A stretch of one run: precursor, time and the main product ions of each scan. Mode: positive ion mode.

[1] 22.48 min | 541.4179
Ion m/z           RelativeIntensity
===================================
334.202           9
333.205           6
319.206           6
315.195           6
304.243           8
303.216           7
221.186           6
204.187           23
203.179           100
179.143           6
177.208           5
163.151           7
137.112           6
123.117           10
123.078           5
109.097           7
95.079            8
81.069            6

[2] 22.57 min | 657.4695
Ion m/z           RelativeIntensity
===================================
640.523           21
640.462           36
639.470           62
622.450           15
621.446           30
321.248           20
320.237           22
319.227           100
305.238           10
304.236           27
303.230           84
302.213           17
301.218           72
286.237           11
285.227           28
283.205           32
273.224           14
267.218           10
213.162           13
201.163           12
179.140           11
179.111           14
177.127           10
165.096           11
164.164           10
163.112           10
149.093           10
135.118           12

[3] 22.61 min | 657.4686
Ion m/z           RelativeIntensity
===================================
641.467           13
640.460           36
639.466           94
622.442           20
621.541           10
621.450           32
337.235           10
322.246           14
321.242           39
320.231           10
319.226           100
304.239           15
303.232           100
302.218           19
301.219           71
285.223           27
283.215           25
273.220           13
267.212           8
257.228           10
255.214           17
245.156           9
201.159           14
199.149           13
177.131           9
163.147           10
149.130           9
107.084           11

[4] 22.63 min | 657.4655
Ion m/z           RelativeIntensity
===================================
640.466           34
639.460           77
622.459           16
621.448           40
337.232           8
322.249           12
321.252           15
320.228           30
319.225           100
304.238           26
303.234           79
302.219           12
301.215           82
285.219           16
283.206           15
273.217           16
267.211           12
255.207           13
233.164           9
221.152           8
217.160           9
199.147           12
177.145           9
175.150           9
165.117           10
149.131           10
137.094           9
95.085            10

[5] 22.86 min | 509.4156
Ion m/z           RelativeIntensity
===================================
320.234           16
319.229           65
302.219           22
301.216           100
283.206           18
274.226           11
273.226           25
265.192           8
257.222           13
255.209           44
245.160           10
213.161           9
193.127           12
191.104           8
175.151           12
173.132           12
165.099           8
163.151           9
161.136           9
149.132           15
135.117           16
133.103           14
123.115           18
121.099           17
119.088           8
109.101           16
107.086           18
95.087            18

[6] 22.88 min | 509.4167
Ion m/z           RelativeIntensity
===================================
320.231           13
319.227           57
302.218           21
301.217           100
283.205           20
275.234           8
273.222           26
256.214           7
255.211           33
245.154           11
213.164           10
199.148           8
193.121           11
181.086           6
175.148           15
163.149           8
161.131           8
159.114           10
149.135           11
147.114           12
135.116           19
123.116           16
121.102           14
119.086           8
109.100           18
107.086           15
95.085            8
93.070            7

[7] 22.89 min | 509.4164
Ion m/z           RelativeIntensity
===================================
320.232           13
319.228           56
302.217           22
301.217           100
283.204           15
275.230           8
274.225           7
273.221           27
255.212           27
245.154           12
213.166           10
193.125           7
191.108           9
179.108           8
175.148           19
165.092           8
161.132           12
159.118           8
149.132           16
147.116           10
135.118           14
133.101           9
123.117           13
121.101           15
109.101           15
107.085           12
95.087            11
81.070            9

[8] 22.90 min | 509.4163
Ion m/z           RelativeIntensity
===================================
320.230           15
319.227           60
302.220           21
301.217           100
283.208           18
275.238           7
274.226           7
273.221           28
257.222           8
256.213           7
255.213           30
245.158           6
213.164           10
191.143           6
191.108           6
179.107           9
175.149           17
161.133           13
149.135           10
147.115           9
135.116           11
133.102           8
123.117           13
121.102           12
109.101           10
107.084           8
95.086            14
81.069            6

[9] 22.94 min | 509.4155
Ion m/z           RelativeIntensity
===================================
320.227           21
319.228           66
302.222           24
301.215           100
283.205           14
275.211           8
274.229           8
273.223           30
255.212           32
245.157           11
231.142           7
191.105           9
177.092           9
175.150           13
165.118           7
165.093           11
163.151           9
161.129           11
149.134           11
145.104           9
137.093           10
135.117           12
123.118           19
119.087           10
109.101           21
107.086           18
95.086            9
93.071            10

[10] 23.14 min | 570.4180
Ion m/z           RelativeIntensity
===================================
352.220           6
351.280           12
351.216           17
335.781           7
334.204           6
333.191           7
321.246           19
304.238           18
303.229           47
286.259           6
285.215           14
234.158           21
233.153           100
215.138           8
201.224           7
199.139           6
191.107           10
187.159           6
177.090           16
161.141           7
151.158           6
139.089           10
133.095           8
109.105           7
97.063            6

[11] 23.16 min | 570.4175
Ion m/z           RelativeIntensity
===================================
351.222           4
322.253           4
321.244           8
305.300           4
304.243           5
303.234           26
286.224           6
285.237           8
267.216           5
243.160           4
234.161           15
233.153           100
215.135           7
203.140           4
201.169           11
189.164           5
187.147           5
177.094           10
153.089           5
109.102           4
105.067           4
101.065           4
95.084            6
81.070            4

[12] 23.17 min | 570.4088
Ion m/z           RelativeIntensity
===================================
534.526           4
333.263           4
322.251           4
321.239           21
304.274           7
304.235           11
303.236           35
286.217           4
285.225           20
267.211           4
263.184           5
257.210           5
234.161           9
233.153           100
215.139           10
205.149           5
201.225           5
201.163           5
177.095           8
173.124           4
171.116           5
161.132           5
159.076           5
151.082           4
149.129           5
139.078           6
95.084            7
85.067            4

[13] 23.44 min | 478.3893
Ion m/z           RelativeIntensity
===================================
425.438           5
307.187           7
290.183           34
289.179           100
272.169           14
271.169           34
265.224           6
255.208           10
253.163           6
243.230           7
233.150           24
215.177           7
171.098           11
160.080           7
159.080           22
147.114           6
137.096           6
123.115           12
121.099           9
117.068           6
95.085            14
69.077            5

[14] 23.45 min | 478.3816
Ion m/z           RelativeIntensity
===================================
290.184           21
289.181           100
273.223           5
272.183           5
271.205           15
271.165           33
253.162           11
243.168           5
234.158           7
233.158           14
215.144           12
179.106           7
171.099           12
159.084           16
153.086           6
147.083           9
135.123           6
135.078           6
131.048           6
126.100           6
125.097           13
109.061           7
107.086           5
97.115            7
97.099            8
95.084            6
93.066            8
81.069            6

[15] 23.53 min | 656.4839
Ion m/z           RelativeIntensity
===================================
545.378           5
322.251           6
321.246           26
320.229           11
319.227           100
304.253           8
303.232           65
302.287           5
302.225           6
301.215           31
285.222           16
284.206           5
283.210           8
277.128           4
273.224           4
267.218           7
255.206           8
229.191           5
218.952           7
217.200           9
201.162           9
196.163           6
185.135           5
173.130           5
161.137           5
159.115           5
109.096           6

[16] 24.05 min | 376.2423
Ion m/z           RelativeIntensity
===================================
303.254           30
302.189           100
293.187           76
292.202           44
81.062            37

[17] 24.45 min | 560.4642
Ion m/z           RelativeIntensity
===================================
560.462           3
322.242           17
321.243           52
305.234           4
304.327           3
304.233           26
303.234           100
286.225           9
285.221           19
267.212           10
257.222           5
203.206           3
201.163           14
197.171           3
179.159           5
163.110           4
159.113           4
149.098           4
135.115           6
109.117           4
83.049            4

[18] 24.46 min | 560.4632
Ion m/z           RelativeIntensity
===================================
322.244           12
321.244           63
304.234           24
303.233           100
286.230           11
285.223           26
267.205           11
257.226           8
229.175           3
219.175           5
201.164           9
179.143           5
163.113           4
161.136           4
147.117           4
137.134           4
123.115           3

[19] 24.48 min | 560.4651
Ion m/z           RelativeIntensity
===================================
322.245           11
321.242           46
304.238           22
303.233           100
286.225           8
285.222           27
267.209           8
203.174           4
201.167           8
179.143           8
163.111           5
161.137           3
137.136           3
133.100           3

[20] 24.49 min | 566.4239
Ion m/z           RelativeIntensity
===================================
361.235           3
345.226           6
344.226           29
343.225           100

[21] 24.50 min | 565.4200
Ion m/z           RelativeIntensity
===================================
565.422           11
344.229           25
343.224           100

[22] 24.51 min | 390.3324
Ion m/z           RelativeIntensity
===================================
390.335           44
376.258           100
358.298           3

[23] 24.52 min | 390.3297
Ion m/z           RelativeIntensity
===================================
376.261           100

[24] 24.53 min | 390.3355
Ion m/z           RelativeIntensity
===================================
390.338           61
376.259           100
358.313           4
308.209           5
293.182           4

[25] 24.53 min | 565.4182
Ion m/z           RelativeIntensity
===================================
345.251           4
344.345           4
344.227           30
343.227           100
210.155           3

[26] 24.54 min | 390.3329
Ion m/z           RelativeIntensity
===================================
376.257           100

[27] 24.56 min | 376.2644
Ion m/z           RelativeIntensity
===================================
302.187           62
293.198           40
292.256           50
292.206           100
209.120           60
71.085            60
68.006            36

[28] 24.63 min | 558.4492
Ion m/z           RelativeIntensity
===================================
322.298           6
322.243           7
321.240           31
304.241           18
303.235           79
286.212           5
285.227           17
275.233           6
267.213           7
237.170           6
221.199           6
204.227           6
204.183           20
203.180           100
201.172           8
177.159           6
177.128           6
175.145           8
164.107           6
163.147           6
153.119           6
147.115           10
147.095           6
145.101           9
135.112           9
123.118           6
109.108           7
81.072            7

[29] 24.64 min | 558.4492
Ion m/z           RelativeIntensity
===================================
322.249           10
321.241           31
304.233           13
303.317           5
303.232           78
285.221           19
267.215           10
257.237           5
234.163           5
232.973           5
221.212           8
213.174           6
204.186           11
203.179           100
179.139           7
177.162           5
175.154           8
147.114           7
136.082           4
119.088           4
105.071           6
95.105            5

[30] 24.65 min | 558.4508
Ion m/z           RelativeIntensity
===================================
526.484           3
322.242           5
321.241           20
305.237           4
304.239           14
303.233           43
286.224           6
285.223           19
267.216           4
221.191           4
219.177           3
204.186           12
203.180           100
201.166           9
176.148           3
175.147           7
147.117           5

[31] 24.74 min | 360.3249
Ion m/z           RelativeIntensity
===================================
360.327           100

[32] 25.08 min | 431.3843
Ion m/z           RelativeIntensity
===================================
278.218           28
277.218           100
236.178           7
235.230           9
221.158           8
207.162           9
163.146           8
161.134           13
159.116           9
149.132           37
147.115           8
145.101           15
136.121           8
135.117           59
133.101           13
123.116           9
121.103           44
109.100           15
107.087           30
105.070           12
95.085            31
93.071            34
91.055            8
85.102            8
81.071            22
79.054            23
67.053            9
57.085            8

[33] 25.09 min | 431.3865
Ion m/z           RelativeIntensity
===================================
278.228           16
277.216           100
275.195           7
235.166           11
173.133           7
163.143           6
161.129           6
150.131           9
149.131           14
147.118           9
136.122           10
135.118           48
134.106           6
133.100           16
122.105           9
121.104           39
119.083           11
109.103           16
107.087           27
105.070           8
97.099            11
95.085            21
93.070            47
85.105            10
81.070            16
79.055            15
69.069            8
67.055            14

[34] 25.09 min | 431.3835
Ion m/z           RelativeIntensity
===================================
278.222           24
277.216           100
259.207           7
235.177           9
221.171           8
173.136           8
163.151           8
159.112           6
149.136           25
147.119           10
135.118           54
133.102           9
125.099           6
123.119           7
122.104           6
121.103           36
119.086           7
109.102           8
107.088           33
105.069           22
95.086            27
93.074            25
91.058            6
85.102            8
81.071            22
79.054            15
71.085            11
69.068            6

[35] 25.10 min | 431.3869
Ion m/z           RelativeIntensity
===================================
278.222           24
277.334           8
277.217           100
259.214           7
221.147           13
196.158           7
181.124           6
163.146           11
150.135           8
149.133           30
147.119           12
135.118           62
133.102           12
123.113           13
122.105           7
121.101           64
109.102           27
107.086           33
95.086            29
93.071            32
91.055            6
85.100            10
83.087            8
81.069            16
79.056            25
71.086            7
69.071            10
67.056            6

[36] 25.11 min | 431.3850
Ion m/z           RelativeIntensity
===================================
431.384           11
278.222           29
277.216           100
259.210           8
231.205           9
221.160           12
193.115           9
189.140           10
163.147           14
161.137           10
159.117           18
149.131           36
136.117           10
135.119           70
133.102           14
122.106           13
121.104           71
119.085           10
109.103           18
107.086           43
95.084            15
93.071            34
91.055            10
85.099            11
81.070            23
79.055            30
71.086            15
67.056            13

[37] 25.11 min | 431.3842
Ion m/z           RelativeIntensity
===================================
278.219           13
277.216           100
259.206           12
235.172           6
207.141           8
171.116           8
159.117           9
158.134           6
149.133           25
147.122           7
136.125           6
135.118           62
133.106           7
121.100           50
120.094           6
111.114           7
109.103           13
107.087           22
105.070           12
95.089            6
93.072            20
85.102            8
83.088            6
81.068            9
79.056            15
71.086            9
69.071            6
67.052            8

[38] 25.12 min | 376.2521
Ion m/z           RelativeIntensity
===================================
302.188           76
293.195           31
293.163           31
292.214           100
69.063            32

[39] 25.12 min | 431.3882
Ion m/z           RelativeIntensity
===================================
278.224           23
277.214           100
260.211           6
259.213           6
235.165           6
221.151           8
175.157           7
161.133           8
159.116           11
149.134           42
147.123           11
145.099           9
139.148           7
136.139           9
135.117           41
133.105           6
123.117           13
122.102           9
121.102           37
109.101           14
107.090           19
105.072           7
95.088            9
93.071            27
91.055            10
85.100            17
81.070            15
79.053            12

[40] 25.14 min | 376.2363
Ion m/z           RelativeIntensity
===================================
302.186           100
293.199           49
292.265           25
292.206           55
275.168           26
218.126           39
209.135           39

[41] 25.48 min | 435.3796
Ion m/z           RelativeIntensity
===================================
277.213           40
259.200           6
221.157           10
189.128           8
180.149           9
179.141           100
177.125           7
161.130           23
159.117           6
151.112           25
149.100           7
148.142           5
147.120           7
135.118           29
133.105           9
123.121           10
121.103           39
107.088           18
105.072           11
99.083            39
95.091            8
93.078            8
91.055            6
87.076            7
85.064            11
81.067            21
71.085            11
67.054            19

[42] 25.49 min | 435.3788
Ion m/z           RelativeIntensity
===================================
295.226           7
278.228           10
277.216           47
259.212           6
235.164           7
180.150           4
179.142           100
165.137           5
163.148           6
161.149           5
152.126           6
151.110           22
149.132           6
147.120           9
145.115           6
135.118           28
121.104           6
119.090           6
107.087           11
107.047           7
105.068           5
99.081            18
95.086            15
93.070            15
83.086            6
81.072            14
71.087            14
67.054            5

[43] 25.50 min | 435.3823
Ion m/z           RelativeIntensity
===================================
278.220           14
277.220           67
259.206           17
235.170           16
197.164           10
180.143           19
179.142           100
177.129           10
163.105           14
161.132           31
151.113           27
149.130           27
147.125           18
136.117           12
135.118           39
133.100           14
121.101           22
107.083           16
100.083           17
99.081            65
95.082            13
93.068            40
91.056            13
83.085            12
81.072            25
79.053            19
71.085            26
67.056            12

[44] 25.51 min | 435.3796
Ion m/z           RelativeIntensity
===================================
278.221           9
277.216           57
259.201           12
249.231           9
180.145           16
179.143           100
175.109           9
161.133           16
159.118           8
151.111           58
149.137           11
147.118           8
135.118           41
133.104           8
121.100           20
119.085           9
109.100           9
107.087           17
105.069           11
100.082           8
99.080            38
95.086            26
93.070            28
91.055            9
81.068            23
79.054            11
71.086            23
67.056            15

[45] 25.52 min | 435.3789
Ion m/z           RelativeIntensity
===================================
278.246           8
277.215           66
241.193           8
235.169           10
231.209           15
180.144           11
179.142           100
177.127           8
161.128           9
153.089           9
151.113           44
149.134           12
147.117           17
141.088           8
135.118           31
125.097           8
121.103           23
109.103           12
107.085           15
105.070           13
99.081            30
97.100            10
95.086            16
93.070            31
81.071            16
81.037            10
71.085            15
67.055            13

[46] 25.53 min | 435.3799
Ion m/z           RelativeIntensity
===================================
278.223           18
277.217           77
249.220           19
241.197           14
180.148           14
179.143           100
171.107           12
161.137           12
153.122           12
151.111           55
149.133           12
147.120           14
136.122           14
135.118           24
133.103           21
123.114           12
121.102           27
111.087           13
109.103           25
107.083           16
105.067           16
99.081            48
95.088            26
93.069            22
81.070            26
79.054            13
71.087            26
67.054            20

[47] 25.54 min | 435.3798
Ion m/z           RelativeIntensity
===================================
278.260           11
278.218           18
277.217           100
259.207           14
249.218           13
231.213           14
180.145           15
179.143           73
171.102           12
161.136           31
153.096           11
152.112           11
151.112           66
147.115           12
135.118           20
133.100           21
125.097           11
121.100           20
109.101           19
107.084           28
99.083            25
97.098            11
95.084            16
93.070            25
81.071            28
81.031            11
71.085            17
69.068            12

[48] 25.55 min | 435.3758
Ion m/z           RelativeIntensity
===================================
278.221           16
277.217           100
259.212           11
249.246           9
231.206           19
179.142           63
171.115           14
163.148           16
161.138           17
153.089           13
151.111           78
149.133           11
147.119           11
135.116           23
133.103           17
125.098           13
121.099           18
109.102           15
107.086           22
105.068           13
99.080            16
95.085            16
95.051            11
93.069            10
83.046            10
81.070            34
71.086            16
69.069            14

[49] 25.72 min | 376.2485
Ion m/z           RelativeIntensity
===================================
358.237           49
303.195           72
302.180           78
293.200           100
292.197           86

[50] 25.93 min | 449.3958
Ion m/z           RelativeIntensity
===================================
295.232           12
278.223           16
277.217           99
259.211           9
235.170           6
221.148           6
180.144           15
179.143           100
177.130           7
163.110           7
161.141           7
151.116           6
149.134           11
147.124           5
135.116           17
133.106           5
121.101           27
119.085           6
107.085           16
107.060           7
105.069           7
99.081            25
97.098            8
97.064            6
83.084            5
81.070            14
71.087            16
67.055            5

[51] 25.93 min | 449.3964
Ion m/z           RelativeIntensity
===================================
295.221           8
278.220           13
277.215           100
259.210           9
235.177           9
231.205           4
195.139           5
180.146           13
179.144           87
177.135           6
161.130           10
159.118           4
151.109           7
149.131           11
147.114           5
141.088           8
136.119           5
135.117           22
133.101           5
121.101           16
119.089           5
107.084           13
105.066           6
99.083            20
95.084            9
93.069            11
81.072            16
71.086            10

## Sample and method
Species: Eremophila fraseri
Instrument: micrOTOF-Q II
Study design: Leaf extracts of 291 species and subspecies of the plant tribe Myoporeae, mainly Eremophila, were profiled by untargeted LC-MS/MS to build a molecular network of chemical diversity. Samples are grouped by phylogenetic clade, leaf traits, pollination, distribution and traditional use. Pooled QC samples are included.
This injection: setting: eremean; phylogenetic clade: h11; material: leaf extract
Dataset: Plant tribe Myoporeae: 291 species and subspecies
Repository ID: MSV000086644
